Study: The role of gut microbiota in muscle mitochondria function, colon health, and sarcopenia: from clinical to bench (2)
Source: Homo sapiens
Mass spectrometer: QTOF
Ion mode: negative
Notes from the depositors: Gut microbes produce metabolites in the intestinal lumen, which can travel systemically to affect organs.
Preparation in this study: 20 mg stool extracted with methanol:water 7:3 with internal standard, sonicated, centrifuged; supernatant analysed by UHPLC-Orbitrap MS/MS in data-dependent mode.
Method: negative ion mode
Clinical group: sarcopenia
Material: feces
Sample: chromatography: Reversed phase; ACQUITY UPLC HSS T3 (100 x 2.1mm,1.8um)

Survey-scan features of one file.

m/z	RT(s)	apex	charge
437.253	364	4.0e2	-
78.959	364	3.0e2	-
327.112	364	1.1e3	-
448.305	364	8.5e2	-
348.059	364	7.1e2	-
267.100	364	6.5e2	-
512.206	364	6.3e2	-
183.139	364	6.0e2	-
358.003	364	5.9e2	-
372.049	364	4.3e2	-
610.357	364	4.0e2	-
697.359	365	7.4e2	1
303.068	365	6.3e2	-
543.343	365	4.9e2	-
331.139	365	4.0e2	-
158.847	365	3.2e2	-
459.237	365	1.0e3	-
213.146	365	4.0e2	-
325.201	365	3.2e2	-
327.217	366	2.8e2	-
484.236	366	3.8e2	-
549.353	367	8.7e2	-
697.450	367	5.7e2	-
700.425	367	3.5e2	-
216.881	367	3.2e2	-
245.895	367	2.6e2	-
495.330	367	7.1e2	-
419.921	367	5.4e2	-
417.923	367	4.9e2	-
197.904	367	4.1e2	-
198.907	367	3.7e2	-
397.168	367	3.4e2	-
194.956	367	3.4e2	-
223.840	368	5.3e2	-
539.303	368	5.0e2	-
371.242	368	3.7e2	-
413.254	368	3.5e2	-
210.949	368	3.4e2	-
256.821	368	2.9e2	-
220.846	368	2.7e2	-
371.189	368	1.3e3	-
341.196	368	4.4e2	-
393.276	368	2.5e2	-
328.212	369	4.1e2	-
268.953	369	3.9e2	-
453.248	369	2.9e2	-
520.326	369	4.7e2	-
158.847	369	2.7e2	-
492.331	370	8.2e2	-
554.367	370	4.5e2	-
572.115	370	1.0e3	-
465.237	370	8.5e2	-
534.141	370	8.3e2	-
298.144	370	6.9e2	-
503.266	370	5.4e2	-
527.349	370	5.1e2	-
131.038	370	4.4e2	-
571.216	370	3.8e2	-
493.320	370	3.4e2	-
565.271	370	3.1e2	-
492.256	371	1.4e3	1
532.144	371	1.2e3	-
837.546	371	1.1e3	-
489.282	371	8.8e2	-
527.228	371	7.7e2	-
343.129	371	7.5e2	-
595.420	371	4.5e2	-
879.527	371	1.8e3	1
145.041	371	5.3e2	-
110.984	371	2.9e2	-
414.231	372	4.7e2	-
415.178	372	3.3e2	-
504.274	372	3.3e2	-
316.134	372	4.5e2	-
468.213	372	4.1e2	-
494.226	372	4.1e2	-
591.189	372	4.0e2	-
529.198	372	3.6e2	-
556.218	373	1.4e3	1
459.250	373	4.5e2	-
285.124	373	3.9e2	-
127.113	373	2.6e2	-
423.274	373	1.0e3	-
413.199	373	7.0e2	-
289.054	373	6.8e2	-
441.284	373	5.8e2	-
129.092	374	4.9e2	-
393.265	374	9.6e2	-
429.243	374	3.7e2	-
572.187	374	3.5e2	-
256.821	374	3.0e2	-
570.362	375	7.7e2	-
543.344	375	7.2e2	-
507.367	375	5.7e2	-
567.387	375	5.5e2	-
204.030	375	4.9e2	-
159.045	375	4.8e2	-
201.025	375	3.8e2	-
249.015	375	1.0e3	-
429.194	375	4.9e2	-
